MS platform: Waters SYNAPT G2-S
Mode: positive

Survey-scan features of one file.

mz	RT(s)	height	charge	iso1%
301.212	212	8.8e3	1	13
179.118	212	2.3e3	-	-
126.022	214	4.4e4	1	3
501.065	214	2.5e4	1	12
626.079	214	2.2e4	1	20
751.093	214	2.0e4	1	39
376.051	214	1.9e4	1	10
813.600	214	6.6e3	1	72
688.585	214	6.0e3	1	69
132.102	214	4.5e3	-	-
751.593	214	2.8e3	1	76
814.101	214	2.5e3	1	77
251.036	215	2.3e4	1	6
127.039	215	2.0e4	1	6
303.071	215	6.8e3	1	18
108.011	215	5.5e3	-	-
689.086	215	2.3e3	1	64
226.144	216	1.1e4	1	18
773.075	216	2.0e3	1	21
165.102	217	6.2e4	1	10
110.060	217	3.3e3	-	-
137.071	217	2.7e3	-	-
180.138	219	2.2e3	1	17
109.101	219	2.1e3	1	10
239.139	221	4.7e3	1	14
134.096	221	3.7e3	1	13
212.103	221	2.8e3	-	-
144.102	222	1.1e6	1	6
287.196	222	1.8e4	1	13
166.084	222	4.9e3	-	-
118.086	223	3.3e4	1	5
148.133	224	1.3e4	1	7
104.107	225	2.8e4	1	6
242.187	226	2.3e3	-	-
126.091	230	4.1e4	1	7
176.164	230	1.4e4	-	-
171.149	231	3.5e3	1	9
137.071	234	2.9e5	1	6
145.133	234	2.9e3	-	-
304.299	236	5.2e3	1	26
332.330	237	2.1e4	-	-
360.362	237	5.7e3	1	28
179.005	237	3.1e3	1	7
140.070	238	4.5e4	1	7
142.123	239	2.0e4	1	7
431.096	239	2.0e3	1	34
132.102	241	1.9e4	1	7
254.161	242	5.6e3	-	-
391.208	242	2.8e3	-	-
333.334	244	5.4e3	-	-
346.221	244	3.9e3	1	18
141.066	244	2.7e3	-	-
138.055	249	3.0e5	1	6
229.154	251	2.1e4	1	10
230.186	252	7.9e3	-	-
204.122	252	5.2e3	1	15
174.112	252	2.9e3	1	15
124.024	252	2.2e3	-	-
109.076	253	1.4e4	1	6
160.096	253	1.1e4	1	8
126.102	253	6.9e3	1	11
182.057	255	4.6e3	-	-
198.052	255	3.8e3	-	-
201.933	256	1.0e4	1	2
264.998	256	6.8e3	1	10
267.110	256	4.3e3	-	-
176.875	257	3.9e3	-	-
278.951	257	2.6e3	1	26
122.071	262	2.5e3	-	-
144.047	262	2.0e3	-	-
238.913	264	2.1e3	-	-
528.846	265	4.0e5	1	8
626.823	265	3.4e5	1	9
332.893	265	3.2e5	1	4
234.917	265	2.1e5	1	3
136.940	265	2.0e5	1	2
430.869	265	1.1e5	1	6
724.799	265	3.8e4	1	12
630.820	265	2.7e4	1	11
822.776	266	6.5e4	1	11
532.843	266	2.2e4	1	10
826.774	266	1.0e4	1	17
336.890	266	6.1e3	-	-
728.796	266	4.8e3	-	-
434.866	266	3.9e3	1	11
691.816	268	1.6e4	1	11
593.839	268	7.9e3	1	12
495.862	268	5.7e3	1	10
695.813	268	2.1e3	-	-
299.910	269	7.8e3	-	-
397.886	269	5.8e3	1	8
176.875	269	4.0e3	-	-
756.809	269	2.5e3	-	-
201.933	270	2.0e4	1	3
278.951	270	2.3e3	1	21
198.052	271	6.2e3	1	9
205.997	272	2.3e3	-	-
364.903	273	1.2e4	1	7
267.110	273	2.4e3	1	16
527.872	275	2.5e3	1	12
690.841	276	2.0e3	1	9
204.122	278	1.8e4	1	10
262.164	278	2.2e3	1	15
145.049	278	2.1e3	1	7
332.330	279	1.2e4	1	27
108.011	279	2.1e3	-	-
126.022	280	1.3e4	1	4
304.299	280	3.3e3	1	28
360.361	280	3.1e3	-	-
144.101	280	2.6e3	1	7
241.154	281	2.8e3	1	14
174.123	282	4.1e4	1	9
229.154	282	5.5e3	1	13
248.149	283	4.6e3	1	15
204.134	283	2.6e3	1	13
271.059	283	2.1e3	-	-
130.086	283	2.0e3	-	-
230.124	285	1.2e4	-	-
188.102	285	6.4e3	1	7
213.098	285	2.5e3	-	-
338.086	288	6.6e3	1	19
162.054	288	2.6e3	1	14
174.050	291	1.1e4	1	6
338.055	291	7.8e3	-	-
584.062	291	4.9e3	-	-
530.979	291	4.8e3	-	-
666.065	291	2.9e3	-	-
202.968	291	2.8e3	-	-
830.071	291	2.7e3	-	-
748.068	291	2.4e3	-	-
333.991	292	2.3e4	1	8
169.985	292	1.9e4	1	3
497.995	292	1.4e4	1	11
415.993	292	4.9e3	1	8
644.991	292	2.0e3	-	-
579.998	293	3.5e4	1	11
826.007	293	1.5e4	1	16
744.003	293	1.2e4	1	18
662.001	293	1.2e4	1	16
251.988	293	1.1e4	-	-
834.511	293	3.5e3	-	-
515.005	294	4.0e5	1	9
268.997	294	3.7e5	1	5
433.002	294	3.1e5	1	8
186.995	294	2.8e5	1	3
104.992	294	2.0e5	1	2
597.007	294	1.6e5	1	11
802.013	294	1.0e4	1	17
843.016	295	2.4e5	1	16
761.013	295	1.9e5	1	14
679.010	295	1.9e5	1	13
351.000	295	3.7e4	1	7
843.517	295	6.9e3	1	6
802.515	295	3.9e3	1	15
277.088	299	8.1e3	1	9
784.974	299	4.6e3	1	17
587.036	299	4.4e3	1	22
702.970	299	3.8e3	1	18
505.034	299	3.3e3	1	14
620.968	299	2.9e3	1	17
776.986	299	2.5e3	1	20
751.042	299	2.5e3	1	26
538.965	299	2.3e3	1	19
694.984	299	2.2e3	1	23
341.029	300	5.7e3	1	8
284.971	300	4.7e3	-	-
448.976	300	3.6e3	1	11
128.953	300	3.1e3	-	-
259.027	300	2.9e3	-	-
292.958	300	2.7e3	-	-
833.045	300	2.5e3	1	26
669.039	300	2.4e3	1	19
382.050	300	2.3e3	1	12
612.982	300	2.2e3	1	18
192.023	300	2.0e3	-	-
177.024	301	5.9e3	1	7
321.114	306	3.0e3	1	12
293.121	306	2.2e3	1	23
271.139	307	7.8e3	1	12
204.134	307	2.0e3	1	10
123.055	308	2.0e3	-	-
127.039	309	4.6e3	1	11
325.052	309	3.5e3	1	12
347.034	309	3.4e3	1	12
165.063	313	8.3e3	1	8
187.045	313	2.5e3	1	6
270.180	317	3.9e3	1	14
311.159	318	7.7e3	1	15
211.068	320	4.3e3	1	7
245.160	322	6.0e3	1	14
304.165	325	2.0e3	1	21
143.081	326	1.3e5	1	6
198.087	326	3.2e3	1	8
101.071	327	2.5e3	1	6
229.154	329	1.3e4	1	13
241.154	329	6.3e3	1	17
160.108	329	5.4e3	1	11
215.139	329	3.4e3	1	12
319.136	331	4.0e3	1	20
281.149	331	3.7e3	1	14
335.110	331	2.0e3	-	-
447.091	332	4.6e3	1	10
207.112	332	3.6e3	1	12
338.087	333	2.4e4	1	14
162.055	333	9.9e3	1	13
223.107	333	3.0e3	1	18
285.155	333	2.1e3	1	12
271.140	338	1.6e4	1	13
162.112	352	2.4e5	1	6
132.077	352	8.2e4	1	4
103.039	352	1.3e4	-	-
102.091	352	3.6e3	-	-
263.146	353	2.3e3	-	-
447.091	358	4.2e3	1	27
241.155	360	4.8e3	1	14
290.150	361	2.9e3	1	21
301.150	361	2.2e3	1	19
190.144	362	2.8e3	1	11
226.107	363	6.1e3	1	14
144.102	364	5.5e3	1	8
190.118	364	2.3e3	1	16
118.061	365	2.3e3	-	-
146.092	368	3.3e4	1	5
297.144	370	5.5e5	1	12
192.102	370	8.3e3	1	12
253.154	370	4.0e3	1	17
255.134	370	3.2e3	1	26
210.112	370	3.0e3	1	12
129.066	370	2.6e3	1	6
365.105	373	1.8e4	1	12
381.079	373	8.5e3	1	16
127.039	373	2.5e3	-	-
145.049	373	2.2e3	1	14
176.103	375	6.8e3	1	9
124.087	375	3.4e3	-	-
229.155	378	7.9e4	1	10
226.107	380	6.7e3	1	14
301.150	380	3.5e3	1	17
284.172	382	3.4e3	1	11
350.101	382	2.7e3	1	14
160.108	385	5.2e3	1	9
295.129	385	3.4e3	1	15
313.139	385	2.1e3	1	13
217.129	386	4.2e4	1	9
231.170	386	2.5e4	1	11
200.103	386	2.8e3	1	11
158.081	386	2.4e3	-	-
127.050	389	4.7e3	1	6
259.092	389	3.4e3	1	14
407.183	390	2.5e3	1	19
171.113	391	3.2e3	1	12
340.186	391	3.1e3	1	19
360.361	392	3.8e3	-	-
146.117	393	2.6e4	1	7
203.139	396	2.2e3	-	-
176.128	397	8.6e3	1	10
130.050	397	2.0e3	-	-
274.092	399	2.2e3	-	-
350.101	400	2.7e3	-	-
325.112	401	2.9e3	-	-
252.144	402	4.8e3	-	-
160.133	403	1.0e5	1	7
101.059	403	8.0e3	1	7
145.049	403	3.0e3	1	8
217.154	405	2.6e4	1	10
294.144	405	7.8e3	1	15
259.165	405	4.2e3	1	11
407.183	405	2.2e3	-	-
281.149	407	1.4e4	1	14
288.227	407	5.2e3	-	-
311.159	407	2.7e3	1	19
170.092	408	6.4e3	1	8
258.110	411	1.7e4	1	9
104.107	411	6.9e3	1	9
318.190	412	5.9e3	1	18
225.123	412	3.4e3	1	14
267.133	413	1.7e6	1	12
130.086	413	6.5e3	-	-
189.123	414	9.4e3	1	11
129.102	414	3.8e3	1	9
168.065	419	2.3e3	1	12
168.076	420	3.6e3	1	9
316.174	420	2.9e3	1	26
281.149	421	9.8e3	1	20
266.159	422	3.4e4	-	-
182.081	422	7.9e3	1	11
311.159	422	2.5e3	-	-
365.104	423	1.7e4	1	12
381.078	423	9.5e3	1	13
267.159	423	5.6e3	1	14
707.219	423	2.2e3	1	31
342.154	424	5.1e3	1	18
353.133	426	2.5e3	1	31
533.258	426	2.0e3	1	37
267.133	427	2.1e6	1	12
172.096	427	7.1e3	1	10
126.091	427	4.9e3	1	9
223.144	427	3.8e3	1	16
225.123	427	3.0e3	-	-
318.190	428	1.0e4	1	15
130.086	428	7.1e3	1	8
249.123	428	2.5e3	1	22
361.171	431	3.8e3	1	22
392.133	432	8.2e3	1	19
422.143	432	2.3e3	1	26
340.062	432	2.1e3	-	-
229.118	433	2.9e4	1	11
289.149	433	1.2e4	1	18
261.144	433	3.9e3	1	13
132.065	433	3.1e3	1	7
357.165	433	2.7e3	1	19
275.159	434	2.4e3	1	18
262.128	436	4.0e3	1	15
182.081	437	1.8e4	1	10
262.103	438	3.4e3	1	12
422.194	439	2.5e3	1	27
218.113	439	2.1e3	-	-
304.175	442	2.8e4	1	15
196.096	442	8.5e3	1	10
334.185	442	4.3e3	1	18
382.075	443	1.7e4	1	18
486.195	443	3.5e3	1	28
206.044	444	7.1e3	1	10
422.143	444	2.4e3	-	-
392.132	445	9.7e3	1	23
289.149	447	1.1e4	-	-
261.143	447	3.1e3	1	15
248.112	448	1.4e4	1	12
256.081	448	2.7e3	1	13
283.041	448	2.4e3	-	-
328.138	448	2.2e3	-	-
266.123	451	3.0e3	-	-
212.053	451	2.8e3	-	-
130.049	451	2.6e3	1	7
311.121	451	2.0e3	1	14
413.237	452	3.3e3	1	24
284.043	452	2.1e3	1	17
290.159	454	3.4e4	1	13
422.193	454	3.8e3	1	25
437.237	454	2.8e3	1	23
382.075	456	1.6e4	1	15
206.044	456	6.9e3	1	11
334.185	456	5.2e3	1	12
486.195	456	3.9e3	1	30
286.139	457	1.3e4	1	14
176.091	459	2.2e3	1	11
175.071	460	7.6e3	1	8
189.086	460	2.8e3	-	-
157.061	460	2.4e3	1	10
276.143	463	2.7e4	1	13
262.128	463	9.0e3	-	-
212.053	463	3.0e3	-	-
241.129	465	9.6e3	1	10
413.238	465	4.1e3	1	16
284.043	465	2.2e3	1	11
290.159	466	4.5e4	1	13
314.122	466	7.7e3	1	17
437.238	466	3.9e3	1	16
121.065	466	2.4e3	1	17
138.091	466	2.2e3	1	14
178.071	471	2.0e3	-	-
255.134	472	3.8e4	1	13
259.129	472	8.7e3	1	12
213.123	472	3.9e3	1	12
210.112	472	3.6e3	1	12
223.119	472	2.6e3	-	-
175.071	474	1.1e4	1	6
157.060	474	4.3e3	1	8
356.133	475	4.4e3	1	20
276.144	476	7.0e4	1	10
262.128	476	2.4e4	1	11
227.112	476	2.8e3	1	12
170.092	476	2.5e3	-	-
199.060	476	2.1e3	-	-
303.155	477	3.6e3	-	-
259.140	477	2.3e3	-	-
306.154	479	3.8e3	1	18
334.185	479	2.7e3	1	23
311.123	480	2.7e3	1	30
176.066	481	6.7e3	1	8
252.073	481	2.3e3	-	-
223.119	482	4.6e3	1	13
178.070	483	3.0e3	-	-
160.060	483	2.0e3	-	-
114.055	483	2.0e3	-	-
453.124	484	2.9e4	1	18
259.129	484	1.1e4	1	14
213.123	484	4.5e3	1	17
277.092	487	4.2e3	1	17
124.087	487	2.8e3	-	-
467.248	488	3.1e4	1	22
261.144	488	1.4e4	1	11
144.065	488	2.2e3	-	-
297.144	489	1.3e5	1	12
212.054	489	2.3e3	-	-
453.233	489	2.1e3	1	20
303.154	490	6.3e3	-	-
226.107	490	5.2e3	-	-
283.128	490	2.4e3	1	21
306.154	491	6.1e3	1	16
